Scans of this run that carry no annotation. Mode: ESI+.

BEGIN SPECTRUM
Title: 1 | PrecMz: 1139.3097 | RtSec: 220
133.994(8)
183.152(26)
211.146(34)
216.151(8)
233.166(22)
286.174(100)
287.181(8)
913.345(9)
944.436(8)
1037.735(10)
1067.528(11)
1067.754(10)
1120.072(7)
1136.560(8)
END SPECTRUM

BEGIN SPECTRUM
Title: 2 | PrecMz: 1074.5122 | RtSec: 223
183.150(9)
184.149(5)
189.121(8)
211.144(23)
212.150(5)
270.147(7)
286.176(100)
287.182(12)
385.242(13)
940.085(5)
940.429(6)
979.149(6)
979.476(11)
979.790(5)
END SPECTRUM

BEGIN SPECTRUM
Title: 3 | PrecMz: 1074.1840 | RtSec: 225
99.053(6)
183.149(20)
189.128(12)
211.140(20)
244.086(6)
286.176(100)
287.316(6)
385.245(7)
401.236(7)
430.156(7)
940.420(9)
978.774(6)
979.115(12)
979.809(15)
END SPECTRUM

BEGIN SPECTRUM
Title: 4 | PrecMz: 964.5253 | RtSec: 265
226.119(100)
242.148(23)
311.208(20)
328.168(29)
339.205(70)
454.263(50)
507.225(46)
732.329(22)
849.945(26)
850.445(28)
906.499(23)
906.990(41)
907.484(25)
964.527(51)
END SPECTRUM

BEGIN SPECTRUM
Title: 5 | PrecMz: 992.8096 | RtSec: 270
136.077(49)
169.133(100)
183.151(54)
197.129(89)
205.121(42)
280.164(79)
282.182(67)
325.186(53)
408.226(45)
572.328(83)
608.378(47)
721.458(71)
729.404(51)
862.479(65)
END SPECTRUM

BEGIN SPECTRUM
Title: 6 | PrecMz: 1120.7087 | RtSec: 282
169.097(44)
183.148(52)
211.145(46)
217.133(34)
226.118(100)
245.127(35)
261.121(46)
268.169(43)
318.146(47)
410.237(65)
453.248(41)
480.323(32)
566.328(35)
889.553(38)
END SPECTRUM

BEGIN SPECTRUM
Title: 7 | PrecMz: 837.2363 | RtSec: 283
120.078(26)
136.077(28)
169.095(34)
183.149(61)
198.124(37)
211.146(59)
226.119(100)
227.106(55)
245.130(32)
268.163(53)
340.163(52)
340.185(46)
410.241(34)
437.222(27)
END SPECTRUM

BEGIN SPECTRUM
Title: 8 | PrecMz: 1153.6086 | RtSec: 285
211.146(75)
226.117(100)
244.165(38)
268.166(59)
318.147(37)
410.242(56)
453.245(37)
473.238(50)
566.326(48)
578.325(39)
584.308(49)
682.370(41)
776.461(67)
889.556(46)
END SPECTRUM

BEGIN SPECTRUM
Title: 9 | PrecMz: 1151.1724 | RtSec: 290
183.148(58)
211.142(64)
226.119(100)
244.167(40)
245.128(42)
268.165(60)
340.162(40)
367.232(47)
410.240(62)
453.245(45)
473.238(40)
566.333(41)
584.307(66)
584.810(38)
END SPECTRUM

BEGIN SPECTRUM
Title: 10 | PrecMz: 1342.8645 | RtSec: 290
211.145(67)
226.117(76)
268.167(61)
318.145(64)
367.234(67)
410.242(100)
437.219(61)
453.246(68)
465.216(63)
550.310(69)
566.330(59)
578.299(93)
584.311(72)
1167.609(59)
END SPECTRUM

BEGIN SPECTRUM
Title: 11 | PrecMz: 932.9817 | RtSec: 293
136.075(26)
183.148(47)
198.124(25)
211.144(42)
226.120(100)
233.127(35)
245.130(35)
268.166(31)
340.165(39)
367.229(24)
410.240(33)
473.238(28)
578.300(28)
584.309(30)
END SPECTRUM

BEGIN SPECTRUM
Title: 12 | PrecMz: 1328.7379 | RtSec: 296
183.152(14)
211.142(13)
226.119(100)
227.120(13)
323.165(14)
327.163(13)
341.180(82)
436.256(26)
437.253(12)
511.284(17)
533.307(11)
905.491(12)
1059.621(15)
1246.666(11)
END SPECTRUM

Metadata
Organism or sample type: Homo sapiens
MS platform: maXis
Study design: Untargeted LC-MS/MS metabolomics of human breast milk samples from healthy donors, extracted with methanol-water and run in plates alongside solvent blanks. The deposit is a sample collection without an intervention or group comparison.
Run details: extract: methanol-water (4:1); clinical group: healthy; material: breast milk; method: positive ESI, C18 RP-UPLC, maXis Impact, 10 uL injection
Keywords: breast milk, GNPS, SEED CMI
MassIVE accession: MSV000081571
